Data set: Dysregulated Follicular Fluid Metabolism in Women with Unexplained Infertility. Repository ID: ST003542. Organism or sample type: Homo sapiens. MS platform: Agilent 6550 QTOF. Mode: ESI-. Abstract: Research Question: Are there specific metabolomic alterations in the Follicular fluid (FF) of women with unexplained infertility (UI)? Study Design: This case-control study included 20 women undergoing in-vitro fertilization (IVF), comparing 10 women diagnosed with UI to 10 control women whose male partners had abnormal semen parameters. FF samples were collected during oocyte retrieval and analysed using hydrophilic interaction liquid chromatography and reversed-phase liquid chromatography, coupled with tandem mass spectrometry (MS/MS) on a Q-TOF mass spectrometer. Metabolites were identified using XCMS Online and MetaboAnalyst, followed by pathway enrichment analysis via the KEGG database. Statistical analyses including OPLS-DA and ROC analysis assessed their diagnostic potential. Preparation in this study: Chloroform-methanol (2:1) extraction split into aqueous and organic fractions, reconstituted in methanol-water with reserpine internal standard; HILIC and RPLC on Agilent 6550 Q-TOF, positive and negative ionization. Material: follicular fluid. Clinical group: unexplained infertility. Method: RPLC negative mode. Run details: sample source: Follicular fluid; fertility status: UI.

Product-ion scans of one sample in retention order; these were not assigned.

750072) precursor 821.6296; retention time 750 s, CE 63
283.265 4
281.247 5
279.232 5
169.047 5
168.043 100

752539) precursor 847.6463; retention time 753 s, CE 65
168.043 100

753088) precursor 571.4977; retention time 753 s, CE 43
514.977 42
494.991 49
466.001 41
451.949 44
439.006 40
428.972 45
411.000 47
402.981 83
396.985 44
390.979 58
386.983 42
378.980 79
366.992 45
365.048 43
350.987 44
338.979 54
337.014 58
331.994 40
326.980 74
321.018 52
310.995 42
298.000 46
284.993 56
274.994 55
267.994 51
265.000 44
263.015 41
231.006 69
177.018 51
171.102 56
170.988 41
169.988 58
160.994 44
145.051 100
130.987 49
108.990 64

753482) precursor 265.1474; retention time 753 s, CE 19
265.147 100
248.992 13
246.995 8
245.002 10
244.986 12
226.994 6
223.100 4
218.983 5
218.008 7
216.990 58
214.993 6
206.992 9
205.975 4
204.018 5
198.990 5
185.874 10
180.075 6
179.072 8
179.034 4
178.989 4
176.978 5
170.989 5
168.868 4
164.995 8
152.998 8
149.001 5
148.012 8
147.009 8
141.010 9
140.993 8
130.994 6
121.029 15
119.012 9
117.998 5
116.994 8
108.990 6

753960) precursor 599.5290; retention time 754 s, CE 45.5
542.961 41
460.975 35
454.962 32
444.008 33
426.995 38
406.990 44
405.003 51
396.982 50
392.965 43
390.972 39
386.989 42
376.983 100
370.992 49
364.980 50
362.985 43
359.003 35
350.988 33
346.991 45
343.965 35
343.017 33
342.972 42
328.976 59
322.997 37
321.983 40
295.977 38
292.962 41
262.992 36
242.982 39
238.993 37
237.010 32
221.003 42
204.106 35
187.094 40
180.982 39
142.991 60
112.985 34

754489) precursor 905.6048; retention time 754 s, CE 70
666.964 8
653.971 8
624.972 12
623.958 8
598.971 8
595.934 12
593.964 9
592.997 10
573.986 9
519.011 8
515.979 10
487.975 11
445.975 10
430.998 9
426.975 8
426.947 9
417.011 8
416.986 11
376.986 9
373.996 9
369.020 9
368.986 10
340.983 12
312.973 9
305.962 10
297.021 8
294.977 8
283.259 8
279.230 19
216.989 8
168.042 100
164.999 11
146.989 16
146.866 9
139.040 13
118.992 11

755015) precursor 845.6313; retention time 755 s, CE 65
168.043 100

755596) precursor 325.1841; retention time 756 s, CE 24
325.184 100
306.985 15
304.998 4
304.982 9
289.012 4
288.992 9
286.997 6
284.994 6
278.979 5
277.012 4
268.983 7
266.993 7
264.990 11
261.998 4
260.991 7
259.003 6
256.983 4
247.001 9
244.992 4
242.981 4
240.988 5
239.070 5
238.992 6
238.047 8
214.992 9
210.996 7
197.001 5
190.992 11
189.000 5
185.020 6
184.015 7
183.010 53
178.998 4
149.096 13
144.990 4
112.981 4

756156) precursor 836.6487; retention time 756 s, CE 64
169.045 12
168.042 100

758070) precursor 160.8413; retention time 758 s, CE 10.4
160.840 100
155.839 3
124.011 6
121.005 25
118.049 5
118.029 15

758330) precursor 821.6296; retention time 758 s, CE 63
283.264 5
281.249 5
280.236 5
279.229 7
168.042 100

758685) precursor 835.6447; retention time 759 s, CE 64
168.043 100

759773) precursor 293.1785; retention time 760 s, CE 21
293.177 100
277.014 8
274.996 11
272.983 17
272.962 9
266.981 18
257.000 9
256.982 12
254.990 19
249.183 8
237.088 11
235.996 15
234.996 17
233.017 9
230.990 8
228.990 21
228.952 9
226.994 10
226.954 9
221.156 9
216.992 14
214.989 8
213.983 11
210.998 11
199.015 8
197.004 9
193.156 16
193.001 12
192.115 14
180.985 13
178.993 31
166.993 8
160.003 8
147.003 10
136.088 28
128.993 14

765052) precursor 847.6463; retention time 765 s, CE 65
168.043 100

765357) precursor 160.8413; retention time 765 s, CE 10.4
160.842 100
142.993 22
135.021 22
121.009 32
119.007 17
118.029 60
117.036 48

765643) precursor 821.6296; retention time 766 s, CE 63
283.264 6
280.237 5
279.230 9
169.045 6
168.043 100

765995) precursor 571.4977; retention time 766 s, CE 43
506.969 41
431.988 37
427.968 35
426.968 40
414.983 86
411.355 41
405.475 40
398.012 44
378.983 52
376.979 50
370.912 47
363.984 38
352.981 71
346.988 36
342.979 58
336.997 54
328.963 54
325.983 39
325.010 46
319.001 49
318.967 48
317.996 38
302.990 62
300.993 71
284.998 36
260.996 40
244.999 41
244.981 35
242.989 41
241.166 54
221.024 48
216.988 100
195.132 37
183.993 64
182.989 48
131.030 49

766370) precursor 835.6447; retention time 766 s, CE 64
169.045 5
168.042 100

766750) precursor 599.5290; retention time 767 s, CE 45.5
499.486 23
492.849 26
471.992 24
434.999 25
423.980 25
414.982 31
404.989 23
399.947 25
398.991 28
392.979 23
382.306 26
378.981 56
376.983 100
373.004 46
367.008 23
358.932 26
352.984 39
346.980 27
329.987 26
311.013 25
297.020 22
291.026 22
282.999 27
275.997 29
275.058 24
269.250 22
267.005 36
261.129 60
257.001 28
224.000 23
221.117 53
218.988 32
187.100 27
139.057 22
130.898 45
125.096 26

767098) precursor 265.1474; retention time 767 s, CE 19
265.148 100
249.014 5
246.999 12
245.977 5
244.982 15
233.244 4
231.997 4
228.991 10
226.996 4
224.968 4
221.837 4
221.000 7
217.990 5
216.988 20
216.953 8
213.012 5
206.987 7
205.027 4
197.990 7
187.143 3
185.038 7
185.001 6
178.993 22
177.000 3
175.027 5
173.986 9
170.960 4
148.861 8
147.006 22
143.861 6
134.981 5
132.982 3
121.028 13
116.992 10
114.999 5
112.979 4

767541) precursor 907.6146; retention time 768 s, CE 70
625.960 8
592.958 14
574.985 11
555.978 10
548.925 12
545.983 12
529.985 8
525.982 12
510.956 10
492.014 11
488.973 8
460.975 8
442.978 11
420.970 13
390.979 10
360.987 9
335.999 11
290.986 14
288.968 11
284.993 12
282.999 9
278.982 14
241.219 8
232.994 8
232.968 9
222.984 9
200.994 10
187.010 9
168.042 100
164.995 8
154.896 23
146.985 12
130.990 8
120.990 10
112.987 13
108.990 10

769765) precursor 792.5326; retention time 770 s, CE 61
478.996 4
282.253 4
281.248 37
280.237 22
279.232 100
256.237 13
255.232 65
224.068 7
168.043 48

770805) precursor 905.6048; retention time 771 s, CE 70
700.968 10
695.140 9
606.986 9
565.000 9
552.974 12
548.977 11
548.947 9
543.976 10
507.973 12
504.987 9
465.992 8
450.986 11
420.984 14
414.976 9
410.023 12
408.990 18
401.996 9
368.956 10
367.345 11
346.975 11
340.979 12
305.981 9
288.986 9
287.012 11
281.249 13
272.998 8
237.013 11
216.986 12
207.021 14
204.991 11
185.025 10
172.143 13
169.045 12
168.042 100
124.994 8
111.079 13

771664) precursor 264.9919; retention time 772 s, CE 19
264.990 100
248.998 11
247.019 11
246.994 31
244.984 66
239.029 11
238.993 11
226.995 26
225.017 15
224.994 15
216.989 99
216.964 21
216.046 12
209.025 12
206.983 21
199.000 16
194.989 11
193.086 13
185.876 11
184.877 10
183.880 11
179.034 26
178.990 53
166.992 16
154.990 12
152.986 11
151.040 14
150.882 12
147.007 37
146.867 17
142.988 11
128.995 17
121.029 66
116.995 27
112.984 15
108.989 13

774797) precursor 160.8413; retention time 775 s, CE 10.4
160.843 100
143.877 2
119.015 32
118.923 14
117.006 5

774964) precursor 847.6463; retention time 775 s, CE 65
168.043 100

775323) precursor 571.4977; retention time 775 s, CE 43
534.975 40
464.999 38
464.963 52
445.938 41
432.005 39
402.973 67
394.990 38
394.914 51
390.986 37
384.992 40
369.043 47
368.997 44
359.989 39
358.973 46
356.996 47
352.987 100
350.976 39
349.000 51
348.980 55
342.010 40
340.986 40
340.955 38
338.997 57
334.966 43
330.984 59
318.998 47
297.285 55
291.020 49
276.985 50
266.996 48
252.986 40
249.984 51
245.021 38
233.979 43
118.991 39
113.021 42

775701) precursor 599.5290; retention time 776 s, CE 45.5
544.477 24
500.968 21
471.977 21
442.995 30
416.997 35
407.924 25
388.974 21
382.997 27
379.980 19
378.006 25
376.985 100
364.979 32
350.987 20
341.027 21
330.992 20
328.977 27
326.946 23
323.987 24
284.992 26
284.029 21
270.997 26
261.125 34
254.984 23
252.986 20
242.986 35
232.012 25
226.022 35
205.991 23
201.928 31
196.196 25
155.012 32
154.983 27
130.982 23
130.969 40
128.022 29
125.095 22

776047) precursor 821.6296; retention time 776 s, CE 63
283.263 10
281.245 6
280.234 4
279.233 11
169.048 9
168.042 100

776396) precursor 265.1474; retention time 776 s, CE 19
265.146 100
248.982 10
246.999 24
246.983 12
244.982 15
229.875 11
228.993 11
226.997 20
216.989 66
206.989 12
199.988 10
199.001 13
197.989 13
196.996 12
194.987 13
190.992 15
188.995 18
185.864 16
184.972 10
178.995 18
177.014 11
167.009 10
164.992 11
154.993 11
152.038 12
148.862 14
147.011 10
140.993 10
133.030 11
131.890 14
130.990 23
121.028 23
119.011 11
116.994 23
112.027 11
107.050 13

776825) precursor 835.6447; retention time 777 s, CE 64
169.046 6
168.042 100

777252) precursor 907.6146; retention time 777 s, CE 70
560.966 21
530.018 17
505.981 18
476.002 17
473.939 21
445.012 16
440.968 17
425.373 17
420.002 18
395.987 15
395.391 19
364.983 29
356.988 15
351.987 15
351.961 16
328.986 17
326.984 21
323.976 16
321.004 22
316.984 19
293.025 16
254.979 20
247.000 21
242.969 20
192.988 22
175.037 24
170.988 18
169.047 35
168.990 21
168.043 100
154.977 22
146.866 28
142.985 16
138.917 17
127.933 15
127.019 17

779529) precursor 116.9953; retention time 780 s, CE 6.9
117.017 16
116.995 100
116.919 6

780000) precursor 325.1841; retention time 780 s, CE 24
325.184 100
308.996 6
306.975 8
304.984 7
304.961 4
287.012 3
284.993 5
278.986 6
276.979 5
266.986 6
265.987 4
248.997 5
243.002 4
242.986 5
240.983 8
238.049 5
236.981 6
230.991 5
228.988 7
222.981 7
221.005 4
218.983 3
216.983 5
214.983 4
212.997 4
197.023 5
185.010 5
184.011 11
183.011 82
160.999 6
150.889 4
149.094 5
130.990 4
122.951 5
119.052 5
106.985 10

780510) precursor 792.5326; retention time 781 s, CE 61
283.268 4
281.247 31
280.236 25
279.231 100
279.184 5
256.235 12
255.233 53
224.067 6
168.043 31

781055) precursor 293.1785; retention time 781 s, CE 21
293.179 100
279.925 7
276.987 9
274.994 12
272.994 17
266.985 35
256.976 13
254.985 23
252.989 20
248.993 13
247.002 8
235.985 11
234.997 27
233.000 9
228.990 19
226.992 18
224.994 9
224.965 9
216.987 19
211.986 7
206.987 14
199.000 7
194.162 20
193.158 20
184.017 11
183.010 9
178.990 7
176.987 8
163.000 7
162.895 9
140.997 11
136.088 12
130.990 10
128.995 19
128.891 10
116.995 20

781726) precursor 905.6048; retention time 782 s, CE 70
797.641 14
700.080 13
523.991 14
519.006 12
512.970 14
505.981 12
481.010 15
476.975 13
459.004 11
443.994 14
438.975 15
433.028 19
427.984 15
422.998 15
393.988 17
381.035 13
376.976 12
372.995 15
365.345 11
365.022 13
352.979 13
352.948 18
321.004 19
304.974 17
290.987 18
281.246 18
279.230 19
278.982 13
194.049 13
187.100 11
169.041 19
168.042 100
148.864 16
146.989 11
146.866 11
108.990 31

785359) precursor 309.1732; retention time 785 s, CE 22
309.174 54
293.001 9
292.986 8
290.986 28
289.996 6
288.987 5
272.989 8
270.999 10
268.987 10
266.987 5
254.987 7
252.991 10
251.009 5
244.984 13
241.995 5
240.988 17
222.995 7
222.972 10
216.987 8
214.991 6
204.990 20
202.991 10
199.002 5
197.025 8
190.991 7
184.020 25
183.011 100
182.977 7
178.989 8
178.972 6
170.991 8
166.991 7
152.082 9
149.096 22
142.992 7
116.996 5

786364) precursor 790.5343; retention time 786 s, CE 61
281.246 8
280.234 14
279.233 100
256.237 9
255.231 52
168.042 23

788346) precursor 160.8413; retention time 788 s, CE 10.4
160.842 100
142.993 8
124.890 21
123.009 2
114.999 21
104.996 9
